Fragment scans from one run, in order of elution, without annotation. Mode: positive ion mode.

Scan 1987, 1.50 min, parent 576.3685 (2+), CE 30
[202.1082, 52] [312.7117, 19] [384.7355, 16] [407.0008, 15] [576.3665, 100] [757.9833, 14]

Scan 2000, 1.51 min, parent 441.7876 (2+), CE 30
[102.0911, 100] [123.1166, 41] [202.1071, 22] [216.1227, 72] [234.1773, 19] [334.7275, 66] [335.2292, 21] [441.7876, 91] [585.3735, 29] [699.4059, 33]

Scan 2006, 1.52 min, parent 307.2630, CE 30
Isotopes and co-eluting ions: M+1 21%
[73.0426, 46] [109.1011, 82] [123.0805, 51] [135.1169, 42] [142.0531, 47] [149.1325, 69] [289.2151, 86] [307.2671, 100]

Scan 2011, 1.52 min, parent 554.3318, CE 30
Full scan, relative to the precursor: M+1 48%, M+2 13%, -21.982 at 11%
[77.3067, 4] [88.1119, 100] [94.5987, 4] [105.7262, 4] [121.2314, 4] [139.3848, 4] [152.9019, 4]

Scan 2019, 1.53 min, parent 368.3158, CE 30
[77.0626, 49] [78.1135, 51] [120.9633, 50] [172.8204, 51] [313.1157, 54] [368.3203, 100]

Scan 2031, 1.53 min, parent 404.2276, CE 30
[88.1123, 100] [97.0641, 45] [123.0792, 40] [126.0469, 30]

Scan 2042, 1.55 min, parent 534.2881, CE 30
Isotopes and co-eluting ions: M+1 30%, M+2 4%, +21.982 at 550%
[119.0852, 100] [133.0636, 3] [135.0802, 4] [203.0729, 8]

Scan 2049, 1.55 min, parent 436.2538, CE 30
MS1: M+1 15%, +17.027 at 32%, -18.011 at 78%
[70.0579, 54] [74.0963, 85] [113.0597, 100] [119.0858, 64] [157.1367, 52] [326.7837, 60]

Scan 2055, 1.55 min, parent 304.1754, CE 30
[91.0540, 62] [127.0758, 46] [169.0848, 42] [212.2366, 48] [227.1188, 41] [260.8830, 37] [268.2625, 100] [286.2719, 55]

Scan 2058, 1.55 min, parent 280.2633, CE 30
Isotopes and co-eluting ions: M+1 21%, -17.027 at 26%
[104.9918, 21] [109.1010, 14] [133.0648, 16] [144.1227, 12] [159.1277, 9] [224.1008, 11] [280.2625, 100]

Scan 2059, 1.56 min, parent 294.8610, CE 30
[57.0698, 51] [106.9146, 51] [109.1007, 59] [111.0801, 56] [123.0804, 82] [123.1167, 91] [203.1067, 59] [221.1166, 100] [277.1818, 66] [277.2165, 51]

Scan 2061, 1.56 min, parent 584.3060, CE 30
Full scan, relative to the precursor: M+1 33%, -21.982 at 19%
[66.2231, 95] [89.6281, 78] [104.6412, 84] [119.0856, 100] [212.7292, 92] [463.5021, 80]

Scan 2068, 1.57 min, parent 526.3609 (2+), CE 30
[123.1165, 11] [184.1692, 14] [202.1071, 9] [334.7272, 12] [375.7664, 26] [376.2682, 10] [476.3163, 14] [526.3608, 100] [868.5521, 27] [869.5551, 11]

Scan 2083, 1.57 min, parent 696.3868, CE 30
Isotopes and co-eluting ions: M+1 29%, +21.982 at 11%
[184.0522, 5] [184.0731, 100]

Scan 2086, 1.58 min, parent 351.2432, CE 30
[109.1010, 52] [111.0809, 60] [123.1164, 100] [193.1395, 73] [317.8781, 68]

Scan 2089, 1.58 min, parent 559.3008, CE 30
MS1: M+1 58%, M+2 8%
[98.1155, 8] [128.0703, 100] [136.9024, 8] [212.1533, 9] [279.9789, 8]

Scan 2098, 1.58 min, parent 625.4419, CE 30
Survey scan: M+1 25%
[184.0728, 100] [247.2429, 42] [276.8056, 41] [405.2649, 45] [625.4421, 81]

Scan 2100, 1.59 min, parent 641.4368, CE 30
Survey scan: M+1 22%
[84.0811, 14] [123.1166, 19] [184.0732, 100] [184.1692, 54] [185.0769, 16] [258.1702, 64] [340.2478, 32] [385.2695, 18] [541.3455, 15] [641.4346, 91]

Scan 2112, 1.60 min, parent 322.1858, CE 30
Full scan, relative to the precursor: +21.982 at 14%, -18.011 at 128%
[57.0336, 90] [97.1013, 88] [99.0436, 100] [292.9123, 100] [313.0008, 89]

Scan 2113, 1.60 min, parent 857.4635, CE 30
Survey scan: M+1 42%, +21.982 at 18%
[123.1167, 26] [159.0656, 14] [166.1594, 7] [184.0734, 28] [216.1230, 100] [298.2021, 18] [360.1662, 15] [429.2258, 12] [643.3431, 20] [857.4685, 41]

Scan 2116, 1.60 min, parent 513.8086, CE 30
[123.1169, 96] [159.0650, 77] [184.1337, 55] [202.1077, 55] [285.1819, 40] [334.7271, 100] [335.2307, 63] [360.1621, 59] [463.7617, 62] [513.8093, 91]

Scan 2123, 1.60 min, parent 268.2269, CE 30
[62.0601, 100] [75.9150, 40] [122.1042, 46] [268.2293, 57]

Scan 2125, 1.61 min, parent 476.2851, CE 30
[53.0092, 56] [88.1120, 100] [99.0444, 88] [123.0802, 62]

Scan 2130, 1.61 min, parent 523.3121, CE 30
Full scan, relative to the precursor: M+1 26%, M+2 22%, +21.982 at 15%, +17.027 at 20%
[105.9761, 23] [123.1166, 57] [134.9979, 19] [147.1360, 20] [196.0725, 46] [238.2388, 18] [309.1917, 100] [523.3143, 80]

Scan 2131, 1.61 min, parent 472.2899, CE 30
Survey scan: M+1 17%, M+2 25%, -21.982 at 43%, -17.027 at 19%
[59.0603, 48] [88.1118, 29] [123.1163, 39] [216.1226, 100] [258.1710, 69] [472.2921, 38]

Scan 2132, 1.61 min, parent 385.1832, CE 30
[88.1120, 100] [102.0911, 94] [109.0647, 89] [119.0848, 64] [151.1485, 59] [255.1906, 56] [331.1277, 57] [364.8697, 58]

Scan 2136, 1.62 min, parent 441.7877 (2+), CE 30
[102.0911, 33] [123.1166, 39] [202.1072, 18] [216.1228, 73] [284.6831, 18] [334.7275, 59] [335.2289, 18] [391.7431, 23] [441.7876, 100] [585.3745, 32]

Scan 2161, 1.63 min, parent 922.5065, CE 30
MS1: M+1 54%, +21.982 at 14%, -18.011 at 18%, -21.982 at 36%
[184.0523, 4] [184.0732, 100] [185.0760, 3]

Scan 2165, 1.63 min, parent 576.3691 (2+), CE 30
[123.1169, 22] [181.0373, 14] [202.1071, 57] [284.1852, 15] [375.7691, 15] [476.3195, 34] [485.2851, 17] [576.3693, 100] [968.5661, 15] [969.5663, 13]

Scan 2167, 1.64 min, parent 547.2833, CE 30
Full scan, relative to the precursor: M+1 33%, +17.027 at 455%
[59.0603, 100] [62.1083, 33] [68.6539, 30] [79.2130, 28] [129.0258, 27] [136.7713, 26]

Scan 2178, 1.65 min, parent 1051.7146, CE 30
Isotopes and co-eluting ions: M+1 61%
[116.8583, 5] [166.1590, 9] [184.1694, 50] [285.1797, 8] [385.2697, 21] [467.3465, 13] [668.4475, 13] [750.5266, 16] [951.6210, 8] [1051.7157, 100]

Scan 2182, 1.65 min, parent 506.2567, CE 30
[74.0963, 47] [88.1119, 59] [97.0646, 47] [115.9416, 26] [119.0853, 100] [123.0806, 34] [142.8702, 28] [171.8742, 26] [182.0716, 28] [268.7197, 30]

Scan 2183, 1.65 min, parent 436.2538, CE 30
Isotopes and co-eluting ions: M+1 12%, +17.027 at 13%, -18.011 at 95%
[74.0960, 30] [99.0437, 37] [119.0856, 100] [120.0891, 54] [124.9531, 29] [125.8758, 32] [151.8047, 32] [221.2665, 32] [271.0905, 30] [381.2767, 35]

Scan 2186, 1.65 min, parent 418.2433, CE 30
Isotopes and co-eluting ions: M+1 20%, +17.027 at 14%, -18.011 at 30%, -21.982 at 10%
[74.0966, 100] [82.9683, 81] [88.1119, 97] [205.8485, 88]

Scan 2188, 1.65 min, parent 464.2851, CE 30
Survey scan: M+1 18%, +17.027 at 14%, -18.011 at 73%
[57.1572, 71] [81.6232, 82] [86.8146, 74] [91.1338, 71] [93.6975, 77] [111.8907, 87] [116.5292, 100] [119.0856, 84]

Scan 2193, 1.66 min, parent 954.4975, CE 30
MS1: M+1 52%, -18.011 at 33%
[184.0731, 100]

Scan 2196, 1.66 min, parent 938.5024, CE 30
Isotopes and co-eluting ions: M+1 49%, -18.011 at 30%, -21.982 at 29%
[184.0524, 5] [184.0731, 100]

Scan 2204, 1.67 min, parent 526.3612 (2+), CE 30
[184.1693, 16] [284.6834, 8] [334.7278, 16] [375.7667, 36] [376.2680, 13] [476.3169, 28] [476.8184, 14] [526.3611, 100] [585.3739, 10] [868.5517, 10]

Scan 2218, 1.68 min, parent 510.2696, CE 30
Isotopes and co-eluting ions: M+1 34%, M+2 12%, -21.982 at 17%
[100.6836, 91] [175.7210, 100] [225.1098, 97] [280.7679, 99] [366.5910, 93] [399.4589, 86]

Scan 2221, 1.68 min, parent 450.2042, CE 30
[88.1119, 18] [119.0854, 100] [276.8169, 9] [309.2415, 13]

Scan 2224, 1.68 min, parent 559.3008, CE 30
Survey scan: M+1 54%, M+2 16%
[60.8679, 5] [128.0703, 100] [155.1835, 5] [160.7399, 5] [190.6091, 5] [358.1378, 5]

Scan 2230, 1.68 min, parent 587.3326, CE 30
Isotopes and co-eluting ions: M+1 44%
[63.8773, 4] [82.6224, 4] [88.1265, 3] [102.1929, 4] [106.5833, 5] [128.0703, 100] [194.5394, 4] [294.7516, 4] [440.8413, 4]

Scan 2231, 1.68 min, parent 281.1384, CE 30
[104.9921, 100] [111.0450, 18] [133.0646, 94] [221.1883, 19] [276.3316, 16]

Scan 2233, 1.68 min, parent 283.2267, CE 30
[95.0854, 73] [104.9922, 100] [109.1006, 74] [123.0808, 86] [134.9493, 49] [283.2279, 56]

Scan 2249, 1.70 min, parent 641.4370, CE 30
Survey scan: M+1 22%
[184.0731, 100] [184.1690, 7] [185.0762, 19] [258.1710, 11] [340.2496, 5] [541.3540, 4] [641.4388, 10]

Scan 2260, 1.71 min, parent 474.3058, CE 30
[59.0603, 95] [75.0509, 55] [88.1121, 100] [174.1662, 59] [211.1320, 62]

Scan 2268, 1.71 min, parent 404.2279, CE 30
[75.2139, 44] [80.9462, 46] [88.1118, 100] [99.0441, 56]

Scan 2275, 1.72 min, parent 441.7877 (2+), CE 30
[123.1165, 27] [202.1072, 20] [216.1226, 60] [234.1778, 18] [284.6833, 45] [334.7275, 79] [335.2290, 25] [391.7434, 32] [441.7881, 100] [585.3729, 31]

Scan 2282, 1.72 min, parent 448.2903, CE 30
[85.0282, 68] [88.1119, 100] [95.0840, 25] [113.0600, 28]

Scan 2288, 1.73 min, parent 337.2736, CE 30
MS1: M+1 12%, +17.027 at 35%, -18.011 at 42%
[65.9187, 68] [121.1005, 100] [123.0801, 68] [135.1163, 79] [337.2774, 85]

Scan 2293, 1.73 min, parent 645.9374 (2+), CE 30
[140.1436, 18] [184.0740, 35] [341.2435, 27] [353.7543, 10] [375.7651, 17] [476.3183, 29] [495.3417, 17] [645.9391, 100] [868.5569, 14] [1107.6937, 19]

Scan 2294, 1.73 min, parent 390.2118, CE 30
[88.1120, 64] [99.0442, 82] [107.0860, 58] [111.0796, 59] [111.1176, 64] [184.1699, 100] [199.8332, 52] [221.9581, 65] [336.9786, 54]

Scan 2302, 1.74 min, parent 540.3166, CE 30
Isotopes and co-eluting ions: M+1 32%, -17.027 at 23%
[74.0964, 100] [146.9817, 82] [166.1599, 35] [184.0738, 94] [377.7600, 39] [481.2308, 48] [540.3103, 47]

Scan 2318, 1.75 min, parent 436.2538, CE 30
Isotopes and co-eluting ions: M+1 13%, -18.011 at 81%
[99.0433, 28] [119.0853, 100] [120.0887, 52] [188.1152, 22] [404.2820, 25]

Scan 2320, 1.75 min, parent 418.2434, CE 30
[50.0083, 57] [88.1119, 93] [91.0345, 61] [99.0442, 100] [102.1274, 69] [125.9344, 57]

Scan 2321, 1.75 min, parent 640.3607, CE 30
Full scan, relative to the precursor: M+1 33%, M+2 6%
[104.1067, 4] [184.0520, 4] [184.0731, 100] [185.0768, 20]

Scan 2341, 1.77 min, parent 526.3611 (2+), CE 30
[184.1696, 13] [325.7207, 8] [334.7274, 19] [335.2285, 7] [375.7666, 33] [376.2690, 13] [476.3169, 32] [476.8176, 15] [526.3613, 100] [585.3746, 8]

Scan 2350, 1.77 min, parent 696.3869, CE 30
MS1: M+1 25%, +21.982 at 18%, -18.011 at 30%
[86.0965, 4] [184.0730, 100]

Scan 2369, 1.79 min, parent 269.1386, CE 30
[69.0703, 68] [83.0856, 57] [95.0853, 100] [109.1009, 100] [111.1161, 47] [125.0965, 57] [151.1484, 57] [181.0823, 57]

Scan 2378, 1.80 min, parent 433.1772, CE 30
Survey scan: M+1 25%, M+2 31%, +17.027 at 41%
[119.0852, 100]

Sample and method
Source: Caenorhabditis elegans
MS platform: Thermo Orbitrap ID-X Tribrid
Material: whole worms (day 1 adults)
Medium: NGM plates with OP50, 51 mM NaCl
Method: positive mode lipidomics, C18
Genotype: wild type
Time: day 1 adult
This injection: sample source: C.Elegans tissue
Title: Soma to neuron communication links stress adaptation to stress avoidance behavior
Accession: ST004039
